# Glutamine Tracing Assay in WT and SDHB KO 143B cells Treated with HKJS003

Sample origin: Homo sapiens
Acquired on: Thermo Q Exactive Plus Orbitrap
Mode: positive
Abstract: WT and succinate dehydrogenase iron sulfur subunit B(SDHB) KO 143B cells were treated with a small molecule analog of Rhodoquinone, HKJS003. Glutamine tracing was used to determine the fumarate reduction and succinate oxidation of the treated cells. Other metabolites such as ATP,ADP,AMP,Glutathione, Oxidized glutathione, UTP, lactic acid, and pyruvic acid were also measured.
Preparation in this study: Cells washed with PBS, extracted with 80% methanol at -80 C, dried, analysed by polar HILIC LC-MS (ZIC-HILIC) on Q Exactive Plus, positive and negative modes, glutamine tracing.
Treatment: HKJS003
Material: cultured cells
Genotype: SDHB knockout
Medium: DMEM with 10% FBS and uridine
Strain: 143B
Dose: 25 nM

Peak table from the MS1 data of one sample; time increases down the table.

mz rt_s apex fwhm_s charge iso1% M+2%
159.100 782 2.6e4 12 - - -
170.154 782 2.4e4 33 - - -
126.055 784 3.6e4 196 - - -
175.129 785 1.1e5 19 - - -
130.164 785 4.4e4 10 - - -
100.040 785 2.9e4 39 - - -
203.184 787 2.6e4 16 - - -
313.176 788 3.6e4 101 - - -
222.116 788 3.4e4 29 - - -
149.082 788 3.0e4 16 - - -
536.374 789 3.3e4 77 - - -
180.045 789 2.4e4 25 - - -
225.185 791 3.4e4 28 - - -
108.058 791 3.4e4 9 - - -
222.149 791 3.1e4 65 - - -
198.001 791 2.7e4 25 - - -
122.081 792 2.6e4 20 - - -
166.098 792 2.4e4 14 - - -
74.103 794 4.4e4 9 - - -
130.154 794 3.7e4 9 - - -
194.154 794 3.2e4 38 - - -
170.093 794 3.0e4 19 - - -
375.938 794 2.9e4 14 - - -
272.186 794 2.7e4 17 - - -
253.180 794 2.5e4 10 - - -
135.117 795 2.5e4 10 - - -
118.091 797 4.7e4 28 - - -
130.164 797 4.0e4 26 - - -
760.222 797 2.7e4 13 - - -
211.133 797 2.6e4 9 - - -
238.228 798 3.3e4 14 - - -
111.021 798 2.9e4 19 - - -
160.097 798 2.8e4 20 - - -
289.274 798 2.7e4 17 - - -
74.061 800 4.6e5 25 - - -
158.081 800 3.5e4 57 - - -
130.050 800 2.5e4 7 - - -
128.954 801 5.1e5 36 - - -
84.056 801 3.7e4 26 - - -
116.053 801 3.3e4 99 - - -
91.071 801 3.3e4 29 - - -
130.164 803 4.3e4 30 - - -
340.884 803 3.3e4 26 - - -
167.118 803 3.1e4 33 - - -
178.086 803 2.3e4 12 - - -
83.050 804 2.8e4 22 - - -
91.055 805 5.5e4 7 - - -
196.126 805 3.0e4 25 - - -
239.201 805 2.8e4 19 - - -
189.135 807 3.3e5 20 1 10 -
236.957 807 7.2e4 226 - - -
133.099 807 6.9e4 20 - - -
181.015 807 4.2e4 29 - - -
205.004 807 2.8e4 20 - - -
211.133 807 2.8e4 10 - - -
222.962 807 2.4e4 12 - - -
214.099 808 3.9e4 22 - - -
192.175 808 2.9e4 39 - - -
383.218 810 2.5e4 16 - - -
128.954 811 5.3e5 17 - - -
106.053 811 4.3e4 142 - - -
75.103 811 4.0e4 15 - - -
172.112 811 3.4e4 46 - - -
238.952 811 3.1e4 36 - - -
237.164 811 2.8e4 23 - - -
284.889 811 2.8e4 35 - - -
610.184 811 2.4e4 6 - - -
165.071 813 3.2e4 12 - - -
74.106 813 3.2e4 15 - - -
117.068 813 2.4e4 16 - - -
150.128 814 2.7e4 15 - - -
199.170 814 2.4e4 9 - - -
118.082 816 5.6e4 49 - - -
436.342 816 3.2e4 48 - - -
686.202 816 2.7e4 13 - - -
142.098 816 2.6e4 12 - - -
242.999 817 3.1e4 16 - - -
219.983 817 3.1e4 19 - - -
211.169 817 2.9e4 32 - - -
196.126 817 2.9e4 7 - - -
272.222 817 2.9e4 67 - - -
105.070 817 2.4e4 13 - - -
198.113 817 2.4e4 29 - - -
141.066 818 2.4e4 35 - - -
148.087 818 2.3e4 13 - - -
252.163 820 2.6e5 20 - - -
91.055 820 7.1e4 16 - - -
133.099 820 6.0e4 35 - - -
101.060 820 4.4e4 90 - - -
166.098 820 2.5e4 29 - - -
170.093 820 2.5e4 10 - - -
180.045 820 2.3e4 15 - - -
220.170 821 3.9e4 154 - - -
193.122 821 2.8e4 39 - - -
384.967 821 2.8e4 49 - - -
88.079 823 3.6e4 7 - - -
204.923 823 2.7e4 38 - - -
171.157 823 2.7e4 22 - - -
122.081 823 2.5e4 44 - - -
296.926 824 3.0e4 15 - - -
149.082 824 2.9e4 22 - - -
131.156 824 2.9e4 39 - - -
163.033 824 2.5e4 25 - - -
503.319 826 3.3e4 17 - - -
103.006 826 2.9e4 28 - - -
178.086 826 2.7e4 20 - - -
160.097 826 2.6e4 20 - - -
200.201 826 2.5e4 59 - - -
311.294 826 2.4e4 10 - - -
222.116 827 3.1e4 12 - - -
508.003 827 2.9e4 17 - - -
111.021 827 2.3e4 20 - - -
252.665 829 6.6e4 28 - - -
110.097 829 3.0e4 59 - - -
170.154 829 2.4e4 7 - - -
118.082 830 4.9e4 61 - - -
97.085 830 3.6e4 89 - - -
150.128 830 2.4e4 16 - - -
178.159 832 2.4e4 6 - - -
142.142 833 3.8e4 28 - - -
218.984 833 3.1e4 7 - - -
526.432 833 2.6e4 12 - - -
225.185 833 2.5e4 16 - - -
240.143 833 2.5e4 28 - - -
172.146 834 3.4e4 144 - - -
184.133 834 3.1e4 71 - - -
169.097 834 2.7e4 16 - - -
118.090 836 4.7e4 39 - - -
163.076 836 3.4e4 52 - - -
185.984 836 2.7e4 29 - - -
760.220 836 2.7e4 10 - - -
226.905 836 2.5e4 7 - - -
198.149 836 2.5e4 15 - - -
127.123 837 3.7e4 30 - - -
129.055 837 3.3e4 62 - - -
94.046 839 3.6e4 123 - - -
686.202 839 3.0e4 44 - - -
354.036 839 2.9e4 7 - - -
192.175 839 2.5e4 13 - - -
256.984 839 2.3e4 32 - - -
113.060 842 4.6e4 243 - - -
186.124 842 3.8e4 44 - - -
194.154 842 3.6e4 110 - - -
238.953 842 2.7e4 13 - - -
91.055 843 6.6e4 25 - - -
420.332 843 2.9e4 15 - - -
248.237 843 2.3e4 26 - - -
222.962 845 2.8e4 39 - - -
197.117 845 2.3e4 10 - - -
130.164 846 3.9e4 22 - - -
220.206 846 2.7e4 26 - - -
201.160 846 2.7e4 29 - - -
173.129 846 2.3e4 25 - - -
570.458 846 2.3e4 17 - - -
185.184 847 2.9e4 13 - - -
230.139 847 2.3e4 12 - - -
258.939 849 5.1e4 113 - - -
452.881 849 3.2e4 15 - - -
175.090 849 3.1e4 25 - - -
130.154 850 4.4e4 59 - - -
183.138 850 2.9e4 23 - - -
225.185 850 2.6e4 19 - - -
211.169 850 2.5e4 32 - - -
212.085 850 2.3e4 12 - - -
400.244 852 2.9e4 57 - - -
132.166 852 2.8e4 19 - - -
96.056 852 2.4e4 10 - - -
72.045 853 3.5e4 61 - - -
76.104 853 3.0e4 15 - - -
117.067 853 3.0e4 20 - - -
150.058 853 2.5e4 32 - - -
91.055 855 5.5e4 7 - - -
137.082 855 3.0e4 81 - - -
171.157 855 2.8e4 17 - - -
130.164 856 4.4e4 28 - - -
304.176 856 2.8e4 23 - - -
127.123 856 2.7e4 17 - - -
178.086 856 2.7e4 22 - - -
210.113 858 3.1e4 26 - - -
192.102 861 3.3e4 70 - - -
760.220 861 3.0e4 12 - - -
236.899 861 2.8e4 80 - - -
383.218 861 2.3e4 16 - - -
169.122 861 2.3e4 29 - - -
274.994 862 3.0e4 15 - - -
389.346 862 2.8e4 29 - - -
354.036 862 2.8e4 13 - - -
270.214 862 2.5e4 10 - - -
255.232 863 4.3e4 46 - - -
165.102 863 3.4e4 147 - - -
111.021 863 2.8e4 9 - - -
225.149 863 2.8e4 41 - - -
160.097 863 2.8e4 36 - - -
158.081 865 3.4e4 61 - - -
214.099 865 3.3e4 44 - - -
222.149 865 2.9e4 35 - - -
340.268 865 2.6e4 16 - - -
131.165 865 2.3e4 13 - - -
125.096 866 3.0e4 51 - - -
175.090 866 3.0e4 23 - - -
159.100 868 2.8e4 25 - - -
130.164 869 4.5e4 26 - - -
108.058 869 3.4e4 17 - - -
242.999 869 2.8e4 17 - - -
133.099 871 7.8e4 41 - - -
84.064 871 2.9e4 59 - - -
211.169 872 2.6e4 6 - - -
109.065 872 2.6e4 59 - - -
170.154 872 2.6e4 62 - - -
118.091 874 5.2e4 83 - - -
429.279 874 3.5e4 12 - - -
193.122 874 3.2e4 35 - - -
127.076 874 2.9e4 28 - - -
377.229 874 2.8e4 25 - - -
149.082 874 2.5e4 12 - - -
163.033 874 2.4e4 10 - - -
167.082 874 2.4e4 16 - - -
74.061 875 4.7e5 7 - - -
229.236 875 3.0e4 13 - - -
141.066 875 2.5e4 45 - - -
244.154 875 2.3e4 10 - - -
169.097 877 3.3e4 25 - - -
105.070 877 3.1e4 42 - - -
200.201 877 3.1e4 13 - - -
131.071 877 2.8e4 16 - - -
239.164 877 2.7e4 12 - - -
74.095 878 1.7e5 23 - - -
192.102 878 2.6e4 20 - - -
74.061 879 5.2e5 41 - - -
220.133 879 4.3e4 116 - - -
311.295 879 2.9e4 20 - - -
226.904 879 2.9e4 23 - - -
165.071 879 2.9e4 44 - - -
220.206 879 2.5e4 7 - - -
132.166 879 2.4e4 16 - - -
336.087 881 3.2e4 39 - - -
188.107 881 2.5e4 19 - - -
149.060 882 4.4e4 127 - - -
88.079 882 4.3e4 16 - - -
182.118 882 4.0e4 117 - - -
150.027 882 2.9e4 96 - - -
163.098 882 2.7e4 13 - - -
354.036 882 2.4e4 12 - - -
218.949 882 2.4e4 26 - - -
89.055 884 3.9e5 6 - - -
153.077 884 1.9e5 6 - - -
203.223 884 1.4e5 6 - - -
130.098 884 4.3e4 44 - - -
206.154 884 3.9e4 180 - - -
74.089 884 3.8e4 20 - - -
122.060 884 3.2e4 16 - - -
155.082 884 3.1e4 19 - - -
183.138 884 2.9e4 23 - - -
201.160 884 2.7e4 33 - - -
236.899 884 2.7e4 23 - - -
228.196 884 2.5e4 19 - - -
183.113 884 2.3e4 13 - - -
145.108 885 3.3e4 26 - - -
161.096 885 2.9e4 52 - - -
239.201 885 2.8e4 9 - - -
123.092 885 2.6e4 55 - - -
127.123 887 2.8e4 22 - - -
225.185 887 2.7e4 46 - - -
118.082 888 4.9e4 9 - - -
272.186 888 3.6e4 12 - - -
526.432 888 3.1e4 61 - - -
238.953 888 3.0e4 38 - - -
100.040 888 2.7e4 41 - - -
133.099 890 6.5e4 33 - - -
185.184 890 3.2e4 77 - - -
214.099 890 2.5e4 32 - - -
96.056 890 2.4e4 12 - - -
122.081 891 2.9e4 12 - - -
154.913 891 2.4e4 9 - - -
686.202 892 3.0e4 10 - - -
83.050 892 2.3e4 12 - - -
313.176 894 2.9e4 10 - - -
167.093 894 2.8e4 13 - - -
160.097 894 2.7e4 28 - - -
283.227 894 2.4e4 20 - - -
400.244 895 2.6e4 15 - - -
436.342 897 4.3e4 42 - - -
130.164 897 4.1e4 20 - - -
116.962 897 3.2e4 23 - - -
211.200 898 3.6e4 25 - - -
175.090 898 3.3e4 51 - - -
214.180 898 2.9e4 25 - - -
211.169 900 2.9e4 36 - - -
223.118 900 2.7e4 16 - - -
204.923 900 2.3e4 17 - - -
118.083 901 4.4e4 13 - - -
273.960 903 2.5e4 15 - - -
173.129 903 2.5e4 13 - - -
220.206 904 2.6e4 12 - - -
256.984 906 3.0e4 41 - - -
150.128 906 2.6e4 20 - - -
285.200 906 2.6e4 35 - - -
216.123 906 2.4e4 54 - - -
130.154 907 4.4e4 48 - - -
248.237 907 2.4e4 12 - - -
118.082 908 5.0e4 57 - - -
222.116 908 4.2e4 20 - - -
272.222 908 3.4e4 51 - - -
389.346 908 3.2e4 29 - - -
198.113 908 2.8e4 39 - - -
358.234 910 3.4e4 57 - - -
137.082 910 2.9e4 13 - - -
89.108 911 3.5e5 44 - - -
91.055 911 7.4e4 91 - - -
131.156 911 3.0e4 80 - - -
289.274 911 3.0e4 33 - - -
111.081 911 2.8e4 28 - - -
159.100 911 2.7e4 19 - - -
213.112 911 2.7e4 15 - - -
122.060 911 2.6e4 26 - - -
118.091 913 5.3e4 90 - - -
130.164 913 4.7e4 52 - - -
172.112 913 2.8e4 25 - - -
309.088 913 2.7e4 36 - - -
111.044 913 2.4e4 10 - - -
167.082 913 2.3e4 15 - - -
222.149 913 2.3e4 10 - - -
127.112 914 2.9e4 15 - - -
76.104 914 2.7e4 39 - - -
240.143 914 2.7e4 28 - - -
200.201 914 2.5e4 17 - - -
141.139 916 3.6e5 167 - - -
118.082 916 4.4e4 9 - - -
116.053 916 2.9e4 35 - - -
178.159 916 2.6e4 23 - - -
399.013 916 2.6e4 16 - - -
186.124 916 2.5e4 10 - - -
110.097 917 7.3e4 71 - - -
108.057 917 2.6e4 12 - - -
686.202 917 2.5e4 20 - - -
268.104 919 3.0e4 25 - - -
225.149 919 2.9e4 17 - - -
198.149 919 2.6e4 29 - - -
141.066 920 2.9e4 17 - - -
383.218 920 2.7e4 12 - - -
218.984 923 2.6e4 13 - - -
118.082 924 5.0e4 61 - - -
163.123 924 3.9e4 39 - - -
159.162 924 3.9e4 51 - - -
214.180 926 3.5e4 16 - - -
193.123 926 3.3e4 38 - - -
225.185 926 2.9e4 19 - - -
336.087 926 2.7e4 10 - - -
117.111 926 2.3e4 20 - - -
205.086 927 4.1e4 155 - - -
138.103 927 3.6e4 132 - - -
109.065 927 2.9e4 29 - - -
167.082 927 2.4e4 10 - - -
142.098 929 3.3e4 12 - - -
100.040 929 3.0e4 42 - - -
150.027 929 2.9e4 84 - - -
400.244 929 2.8e4 32 - - -
169.122 929 2.6e4 28 - - -
159.100 930 3.2e4 12 - - -
211.200 930 2.7e4 12 - - -
240.143 930 2.7e4 16 - - -
149.082 930 2.3e4 13 - - -
116.053 932 2.9e4 26 - - -
106.053 932 2.3e4 20 - - -
130.164 933 3.8e4 10 - - -
186.124 933 3.2e4 32 - - -
108.057 933 2.5e4 9 - - -
378.901 935 2.4e4 23 - - -
74.061 936 4.6e5 25 - - -
118.083 936 3.5e4 12 - - -
99.100 936 2.8e4 32 - - -
137.096 936 2.5e4 64 - - -
198.113 936 2.4e4 17 - - -
398.265 936 2.4e4 17 - - -
166.098 937 3.4e4 28 - - -
214.099 937 3.0e4 28 - - -
144.077 937 2.5e4 25 - - -
196.170 937 2.3e4 10 - - -
133.101 939 4.2e4 39 - - -
399.013 939 3.8e4 57 - - -
239.201 939 3.0e4 16 - - -
158.922 939 2.9e4 30 - - -
169.097 940 2.9e4 19 - - -
116.962 940 2.9e4 20 - - -
301.992 940 2.8e4 25 - - -
125.096 940 2.7e4 46 - - -
178.086 942 2.8e4 36 - - -
225.149 942 2.5e4 13 - - -
289.274 942 2.4e4 16 - - -
298.020 943 2.6e4 12 - - -
222.149 945 3.5e4 14 - - -
108.057 945 2.3e4 12 - - -
167.013 945 2.3e4 16 - - -
183.138 946 3.5e4 70 - - -
211.169 946 2.9e4 12 - - -
75.064 946 2.5e4 10 - - -
304.175 946 2.4e4 10 - - -
74.095 949 1.7e5 17 - - -
228.196 949 3.2e4 19 - - -
103.006 949 2.4e4 26 - - -
